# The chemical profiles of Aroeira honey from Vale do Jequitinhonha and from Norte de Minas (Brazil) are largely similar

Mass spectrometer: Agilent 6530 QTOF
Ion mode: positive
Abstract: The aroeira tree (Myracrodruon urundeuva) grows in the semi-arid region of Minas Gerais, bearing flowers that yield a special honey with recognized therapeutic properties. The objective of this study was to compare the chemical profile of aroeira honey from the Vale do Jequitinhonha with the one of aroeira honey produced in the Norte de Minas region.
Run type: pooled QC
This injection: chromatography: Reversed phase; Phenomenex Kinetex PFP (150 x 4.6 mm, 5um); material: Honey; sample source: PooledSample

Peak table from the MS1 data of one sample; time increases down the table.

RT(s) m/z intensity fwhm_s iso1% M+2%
497 217.102 1.5e3 4 - -
497 411.113 1.1e3 5 - -
497 162.056 1.1e3 5 - -
497 350.198 1.1e3 4 - -
498 331.130 4.1e3 8 - -
498 135.045 2.2e3 5 - -
498 211.088 1.8e3 4 - -
498 365.107 1.3e3 8 - -
498 166.959 1.2e3 13 - -
498 180.066 1.1e3 4 - -
498 146.060 4.3e3 6 15 -
498 141.005 1.4e3 4 - -
498 145.084 1.2e3 14 - -
498 103.055 1.1e3 7 - -
499 290.113 2.3e3 4 - -
499 317.186 1.7e3 4 - -
499 378.120 1.6e3 5 - -
499 119.073 1.7e3 7 - -
499 329.114 1.5e3 8 - -
499 441.804 1.4e3 9 - -
500 118.066 1.1e3 6 - -
500 410.135 1.8e3 4 - -
500 237.131 1.4e3 7 - -
501 287.110 1.2e3 18 - -
501 360.106 2.3e3 5 - -
501 133.062 1.7e3 4 - -
501 259.080 1.6e3 11 - -
501 149.061 1.5e3 15 - -
502 306.153 2.6e3 8 - -
502 321.142 1.8e3 3 - -
502 152.980 1.3e3 8 - -
502 122.056 1.2e3 9 - -
502 174.077 1.2e3 12 - -
502 451.172 1.1e3 3 - -
502 244.942 2.1e3 115 - -
502 123.099 1.8e3 3 - -
503 217.106 2.0e3 21 - -
503 274.108 2.0e3 4 - -
503 150.112 1.8e3 16 - -
503 185.110 1.2e3 11 - -
503 243.944 1.2e3 5 - -
503 156.078 1.3e3 10 - -
504 304.129 3.1e3 5 - -
504 445.796 3.0e3 110 - -
504 463.172 2.7e3 6 36 -
504 267.121 1.7e3 5 - -
504 220.133 1.0e3 5 - -
505 348.139 1.3e3 4 - -
505 289.123 1.2e3 6 - -
505 309.124 1.6e3 28 - -
505 390.180 1.3e3 3 - -
505 140.959 1.1e3 11 - -
506 279.133 2.1e3 7 - -
506 100.957 1.8e3 13 - -
506 112.956 1.7e3 23 - -
506 265.025 1.5e3 35 - -
506 365.108 1.2e3 4 - -
506 355.186 2.8e3 4 25 -
506 315.157 1.7e3 37 - -
507 321.127 2.5e3 6 26 -
507 283.175 2.2e3 5 - -
507 400.150 1.5e3 4 - -
507 449.191 1.3e3 7 - -
507 199.086 1.1e3 5 - -
507 509.178 1.4e3 5 - -
507 347.126 1.4e3 6 - -
507 332.112 1.3e3 7 - -
507 357.106 1.2e3 5 - -
507 120.907 1.2e3 4 - -
508 310.127 1.4e3 8 - -
508 116.931 1.3e3 24 - -
508 279.159 1.1e3 2 - -
508 499.141 3.0e3 3 26 -
508 311.138 1.3e3 8 - -
508 316.994 1.1e3 7 - -
509 137.061 1.8e3 7 - -
509 100.932 1.4e3 30 - -
509 122.056 1.2e3 5 - -
509 105.034 1.2e3 9 - -
509 127.075 1.1e3 19 - -
509 116.071 2.0e3 5 - -
509 507.266 1.7e3 5 - -
509 225.112 1.5e3 6 - -
510 141.959 1.3e3 12 - -
510 166.962 1.1e3 3 - -
510 161.060 1.6e3 7 - -
510 337.143 1.1e3 5 - -
511 287.111 2.6e3 5 - -
511 390.183 4.7e3 5 20 -
511 307.177 2.5e3 4 - -
511 347.086 1.2e3 19 - -
511 439.151 1.1e3 4 - -
512 325.118 3.5e3 3 33 -
512 337.137 1.4e3 6 - -
512 342.154 1.2e3 7 - -
512 171.056 1.6e3 3 - -
512 214.088 1.3e3 7 - -
512 216.979 1.1e3 7 - -
513 210.112 2.0e3 4 - -
513 128.050 1.3e3 4 - -
513 324.145 2.4e3 5 - -
513 234.149 1.9e3 34 - -
513 109.074 1.1e3 10 - -
514 169.077 2.6e3 4 - -
514 210.114 1.5e3 5 - -
514 136.112 1.7e3 17 - -
514 333.146 1.7e3 11 - -
514 135.081 1.2e3 6 - -
514 201.123 1.0e3 10 - -
515 479.167 1.9e3 3 - -
515 245.097 1.3e3 9 - -
515 104.051 1.0e3 8 - -
516 161.106 2.5e3 4 - -
516 244.942 2.3e3 63 - -
516 311.102 1.6e3 3 - -
516 387.161 1.0e3 2 - -
516 227.079 4.2e3 4 - -
516 551.231 1.8e3 4 - -
516 311.105 1.8e3 7 - -
516 341.022 1.8e3 5 - -
517 289.119 4.0e3 4 - -
517 275.050 2.1e3 11 - -
517 375.157 2.1e3 6 - -
517 447.134 1.9e3 3 - -
517 357.114 1.2e3 5 - -
517 127.053 1.2e3 3 - -
517 507.205 1.1e3 5 - -
517 465.188 3.8e3 5 34 -
517 425.141 1.5e3 5 - -
517 387.150 1.3e3 2 - -
518 429.169 1.6e3 8 - -
518 399.127 1.5e3 27 - -
518 170.098 1.3e3 7 - -
518 140.959 1.3e3 3 - -
518 103.055 1.4e3 7 - -
518 533.218 1.3e3 5 - -
519 244.099 1.7e3 5 - -
519 365.133 1.6e3 6 - -
519 193.932 1.4e3 6 - -
519 176.071 1.2e3 3 - -
519 354.121 1.2e3 7 - -
520 280.145 1.8e3 5 - -
520 340.166 1.5e3 3 - -
520 441.803 1.2e3 29 - -
520 120.954 2.0e3 51 - -
521 431.181 3.5e3 7 26 -
521 347.123 2.8e3 26 - -
521 311.138 1.4e3 12 - -
521 265.022 1.2e3 11 - -
521 154.975 1.1e3 13 - -
521 175.920 1.6e3 3 - -
521 194.119 1.5e3 6 - -
521 347.083 1.5e3 12 - -
522 405.166 3.2e3 3 39 -
522 177.092 1.6e3 3 - -
522 153.139 1.1e3 6 - -
522 320.183 1.1e3 4 - -
522 283.110 1.1e3 5 - -
523 256.109 2.2e3 3 - -
523 522.186 1.6e3 5 - -
523 446.798 1.2e3 24 - -
523 707.226 1.1e3 3 - -
523 158.061 2.2e3 5 - -
523 217.105 1.5e3 14 - -
524 275.147 4.7e3 8 22 -
524 351.095 1.2e3 3 - -
524 311.142 1.1e3 6 - -
525 271.108 2.7e3 5 - -
525 150.113 1.9e3 14 - -
525 315.160 1.1e3 4 - -
526 211.087 3.1e3 4 - -
526 128.952 1.5e3 32 - -
526 166.959 1.3e3 13 - -
526 122.058 1.1e3 8 - -
526 345.044 1.7e3 16 - -
526 279.158 1.1e3 6 - -
526 233.136 1.1e3 13 - -
527 355.071 1.3e3 4 - -
527 266.129 4.0e3 4 - -
527 499.143 3.1e3 4 38 -
527 445.796 2.8e3 17 - -
527 376.101 1.4e3 11 - -
527 153.137 1.2e3 19 - -
528 263.140 1.7e3 5 - -
528 170.998 1.1e3 19 - -
528 116.932 1.4e3 7 - -
529 155.155 2.9e3 15 - -
529 359.148 2.1e3 4 - -
529 558.964 2.1e3 4 - -
529 310.145 2.0e3 5 - -
529 465.186 1.8e3 7 - -
529 313.121 1.2e3 14 - -
529 286.066 2.2e3 4 - -
529 297.240 2.0e3 21 - -
529 225.113 1.6e3 4 - -
530 169.123 1.7e3 3 - -
530 151.112 1.4e3 6 - -
530 243.095 2.6e3 3 - -
530 142.035 2.3e3 4 - -
530 279.068 1.5e3 4 - -
531 123.117 1.7e3 6 - -
531 116.931 1.3e3 4 - -
531 341.067 2.3e3 4 - -
531 329.168 2.0e3 11 - -
531 222.016 1.4e3 4 - -
531 257.133 1.1e3 11 - -
531 312.230 1.0e3 3 - -
532 209.115 2.7e3 7 - -
532 119.049 1.5e3 10 - -
532 211.144 1.2e3 5 - -
532 263.025 1.2e3 6 - -
532 135.082 1.1e3 7 - -
532 236.985 4.6e3 4 - -
532 208.990 4.0e3 7 - -
532 159.042 3.6e3 5 - -
532 254.953 2.8e3 5 - -
532 238.981 2.5e3 6 - -
532 253.029 2.5e3 5 - -
532 225.035 2.4e3 6 - -
532 501.046 2.2e3 4 - -
532 429.169 2.2e3 8 - -
532 449.075 2.2e3 4 - -
532 315.155 1.9e3 26 - -
532 107.049 1.8e3 4 - -
532 569.147 1.7e3 3 - -
532 162.038 1.7e3 3 - -
532 161.060 1.5e3 21 - -
532 255.117 1.2e3 5 - -
532 681.226 1.1e3 4 - -
532 243.000 1.1e3 5 - -
532 411.165 1.1e3 4 - -
532 245.080 1.1e3 5 - -
532 721.051 1.0e3 3 - -
533 203.053 4.8e3 24 - -
533 135.045 3.7e3 7 - -
533 425.054 3.5e3 4 - -
533 403.070 3.4e3 4 - -
533 118.981 3.4e3 6 - -
533 607.110 3.3e3 4 32 -
533 369.082 3.1e3 4 - -
533 629.091 2.9e3 5 - -
533 105.044 2.7e3 4 - -
533 147.984 2.3e3 5 - -
533 321.096 2.2e3 4 - -
533 407.138 2.2e3 4 - -
533 357.118 2.1e3 3 - -
533 431.068 2.1e3 5 - -
533 431.181 2.1e3 3 - -
533 370.087 1.9e3 3 - -
533 345.148 1.7e3 4 - -
533 538.140 1.6e3 3 - -
533 589.196 1.6e3 4 - -
533 401.075 1.6e3 5 - -
533 307.151 1.6e3 8 - -
533 583.133 1.5e3 4 - -
533 272.982 1.5e3 5 - -
533 256.948 1.4e3 6 - -
533 523.028 1.4e3 4 - -
533 108.058 1.3e3 10 - -
533 805.135 1.3e3 3 - -
533 483.032 1.3e3 4 - -
533 356.083 1.2e3 4 - -
533 210.962 1.1e3 7 - -
533 401.033 3.4e3 4 - -
533 156.033 2.8e3 4 - -
533 223.001 1.9e3 5 - -
533 176.040 1.7e3 3 - -
533 207.031 1.7e3 12 - -
533 148.036 1.6e3 4 - -
533 148.992 1.5e3 5 - -
533 303.014 1.3e3 7 - -
533 360.107 1.3e3 5 - -
533 192.994 1.3e3 5 - -
533 240.976 1.1e3 5 - -
534 264.980 3.2e3 6 - -
534 513.159 2.6e3 5 - -
534 285.000 2.1e3 4 - -
534 243.114 1.5e3 4 - -
534 455.155 1.4e3 7 - -
534 316.948 1.2e3 7 - -
534 121.031 1.9e3 4 - -
534 393.298 1.8e3 21 - -
534 535.236 1.7e3 4 36 -
534 189.039 1.6e3 7 - -
534 178.086 1.6e3 3 - -
534 102.506 1.4e3 4 - -
534 193.018 1.4e3 3 - -
534 149.056 1.3e3 3 - -
535 195.093 2.8e3 5 - -
535 305.150 2.2e3 4 - -
535 261.128 2.1e3 3 - -
535 287.111 2.1e3 14 - -
535 143.073 2.0e3 4 - -
535 239.120 1.2e3 4 - -
535 175.122 1.5e3 5 - -
535 242.118 1.2e3 3 - -
535 115.054 1.2e3 7 - -
536 130.065 4.0e3 4 - -
536 267.119 2.4e3 5 - -
536 117.070 1.4e3 5 - -
536 329.115 1.3e3 3 - -
536 170.071 1.2e3 5 - -
536 116.070 1.1e3 7 - -
537 238.977 1.7e3 4 - -
537 140.957 1.4e3 4 - -
537 337.087 1.2e3 6 - -
537 277.172 1.2e3 2 - -
538 299.104 2.8e3 5 - -
538 305.154 1.8e3 9 - -
538 151.076 1.8e3 4 - -
538 133.065 1.7e3 4 - -
538 315.152 1.1e3 4 - -
538 327.201 2.8e3 5 - -
538 126.967 1.3e3 12 - -
539 267.062 1.2e3 9 - -
540 117.058 4.7e3 5 - -
540 143.001 1.2e3 5 - -
540 133.929 1.2e3 7 - -
540 128.050 3.3e3 4 - -
540 104.050 2.6e3 3 - -
540 351.136 2.1e3 4 28 -
540 149.064 1.4e3 4 - -
541 325.071 2.9e3 4 - -
541 263.072 1.9e3 4 - -
541 289.095 1.8e3 5 - -
541 261.039 1.6e3 3 - -
541 409.154 1.1e3 5 - -
541 453.210 1.1e3 3 - -
541 153.128 4.3e3 4 - -
541 451.214 3.2e3 3 - -
541 218.118 2.6e3 8 - -
541 325.074 2.6e3 5 - -
541 257.126 2.3e3 4 - -
541 209.087 1.6e3 4 - -
541 315.157 1.6e3 5 - -
541 435.233 1.5e3 3 - -
541 461.245 1.4e3 3 - -
541 513.210 1.2e3 3 - -
542 239.123 2.4e3 4 - -
542 127.007 1.2e3 3 - -
542 195.157 2.5e3 4 - -
542 105.070 1.8e3 4 - -
542 221.116 1.5e3 5 - -
543 133.102 1.7e3 4 - -
543 333.144 4.8e3 5 29 -
543 261.121 2.3e3 4 - -
543 225.110 2.3e3 6 - -
543 271.086 1.5e3 4 - -
543 137.964 1.2e3 6 - -
543 207.033 1.2e3 11 - -
543 321.097 1.2e3 5 - -
543 245.102 1.1e3 6 - -
544 245.136 2.5e3 14 - -
544 149.061 1.9e3 11 - -
544 285.163 1.1e3 6 - -
544 363.163 3.5e3 4 - -
545 299.103 3.7e3 6 30 -
545 263.138 1.9e3 4 - -
545 449.193 1.4e3 6 - -
546 108.081 2.2e3 17 - -
546 284.106 1.8e3 4 - -
546 195.092 2.4e3 4 - -
546 339.166 1.5e3 2 - -
546 105.033 1.2e3 8 - -
547 275.147 2.5e3 7 - -
547 249.109 1.5e3 4 - -
547 276.160 1.4e3 5 - -
547 446.798 1.0e3 7 - -
547 167.106 1.9e3 5 - -
547 265.024 1.2e3 25 - -
548 359.130 2.5e3 5 21 -
548 267.120 2.4e3 5 - -
548 334.109 2.1e3 11 - -
548 343.137 1.5e3 7 - -
548 366.117 2.7e3 5 - -
548 488.156 2.4e3 4 - -
548 357.116 1.6e3 9 - -
548 149.096 1.6e3 8 - -
548 141.002 1.5e3 31 - -
549 344.134 2.8e3 4 - -
549 345.145 1.6e3 6 - -
549 377.141 1.6e3 4 - -
549 123.081 1.1e3 13 - -
549 360.106 1.0e3 6 - -
549 107.073 4.8e3 61 - -
549 455.153 4.0e3 4 21 -
549 313.120 2.0e3 3 - -
549 175.919 1.1e3 30 - -
549 175.090 1.1e3 7 - -
550 223.095 1.5e3 7 - -
550 103.054 1.2e3 5 - -
550 201.123 1.2e3 21 - -
550 310.130 1.1e3 10 - -
550 309.123 3.0e3 5 - -
550 379.152 2.6e3 6 - -
550 357.210 1.1e3 4 - -
551 176.987 1.6e3 4 - -
551 217.106 1.5e3 16 - -
551 121.029 3.9e3 15 - -
551 289.096 2.5e3 5 - -
